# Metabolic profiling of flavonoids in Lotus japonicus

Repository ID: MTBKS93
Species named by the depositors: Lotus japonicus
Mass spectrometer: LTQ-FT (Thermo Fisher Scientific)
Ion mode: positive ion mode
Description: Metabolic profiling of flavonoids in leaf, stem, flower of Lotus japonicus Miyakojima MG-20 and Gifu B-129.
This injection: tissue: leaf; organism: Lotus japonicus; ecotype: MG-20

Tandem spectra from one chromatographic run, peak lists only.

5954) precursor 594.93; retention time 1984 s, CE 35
287.09,2810|433.04,10000

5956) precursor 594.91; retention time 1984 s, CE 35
287.11,2717|432.97,10000

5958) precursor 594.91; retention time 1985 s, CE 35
287.14,2778|432.96,10000|449.08,421

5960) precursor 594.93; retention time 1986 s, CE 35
287.14,2847|432.97,10000

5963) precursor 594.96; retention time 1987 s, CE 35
287.12,2590|432.95,10000

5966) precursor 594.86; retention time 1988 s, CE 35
287.15,2529|433.00,10000

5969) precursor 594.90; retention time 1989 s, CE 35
287.16,2690|433.01,10000|449.16,442

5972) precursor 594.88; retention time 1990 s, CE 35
287.12,2644|433.01,10000|449.10,442

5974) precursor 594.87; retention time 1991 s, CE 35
287.13,2693|433.02,10000|449.18,414

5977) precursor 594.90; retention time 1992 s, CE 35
287.10,2817|433.01,10000|449.07,412

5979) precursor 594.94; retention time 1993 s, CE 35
287.10,2695|433.06,10000

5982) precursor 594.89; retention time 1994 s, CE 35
287.12,2683|433.06,10000

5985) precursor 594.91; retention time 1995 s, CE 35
287.10,2703|433.04,10000|449.01,446

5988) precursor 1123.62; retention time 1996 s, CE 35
994.56,959|1065.61,10000|1066.62,6592|1067.72,2043|1105.68,2798|1106.65,1775|1107.75,408

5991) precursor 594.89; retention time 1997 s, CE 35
287.07,2788|433.04,10000|449.06,429

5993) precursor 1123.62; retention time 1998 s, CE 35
994.53,588|995.58,555|1065.62,10000|1066.65,5864|1067.71,1735|1105.65,2272|1106.63,1537|1107.69,532

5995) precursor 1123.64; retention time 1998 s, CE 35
994.56,666|1065.65,10000|1066.64,6104|1067.69,1707|1105.62,2507|1106.64,1475|1107.69,537

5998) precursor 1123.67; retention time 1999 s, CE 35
994.59,651|995.58,484|1065.62,10000|1066.62,5654|1067.71,1770|1105.66,2196|1106.66,1459|1107.70,493

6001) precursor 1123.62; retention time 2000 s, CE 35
994.58,735|1065.58,10000|1066.67,6260|1067.77,1520|1105.63,2253|1106.69,1627

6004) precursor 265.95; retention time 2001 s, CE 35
249.08,10000

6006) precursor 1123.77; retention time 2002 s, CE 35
994.50,626|995.57,519|1065.60,10000|1066.63,6729|1067.64,2096|1105.66,2700|1106.73,1674|1107.67,503

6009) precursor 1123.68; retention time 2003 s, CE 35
994.65,790|995.67,401|1065.63,10000|1066.66,6060|1067.68,1858|1105.65,2235|1106.66,1536|1107.83,553

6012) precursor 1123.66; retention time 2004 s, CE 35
994.60,573|1065.64,10000|1066.68,6187|1067.66,1682|1105.63,2311|1106.72,1372|1107.68,658

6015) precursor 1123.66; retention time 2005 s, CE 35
994.53,668|995.53,471|1065.62,10000|1066.64,6040|1067.60,1925|1105.65,2113|1106.68,1434|1107.67,555

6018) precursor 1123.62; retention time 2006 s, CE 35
994.64,725|1065.66,10000|1066.66,6143|1067.72,1912|1105.71,2103|1106.72,1631|1107.76,571

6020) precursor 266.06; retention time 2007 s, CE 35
248.49,706|249.14,10000

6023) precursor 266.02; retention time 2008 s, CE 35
249.14,10000

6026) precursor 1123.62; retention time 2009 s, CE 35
994.50,777|995.54,629|1038.63,448|1065.57,10000|1066.61,6143|1067.65,1794|1105.62,2454|1106.65,1674|1107.75,544

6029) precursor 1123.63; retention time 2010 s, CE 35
994.53,634|995.61,601|1065.65,10000|1066.64,6309|1067.63,1825|1105.60,2498|1106.68,1696|1107.74,583

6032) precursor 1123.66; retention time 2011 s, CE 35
994.58,785|995.61,513|1065.65,10000|1066.66,6494|1067.67,1621|1105.66,2235|1106.64,1388|1107.74,497
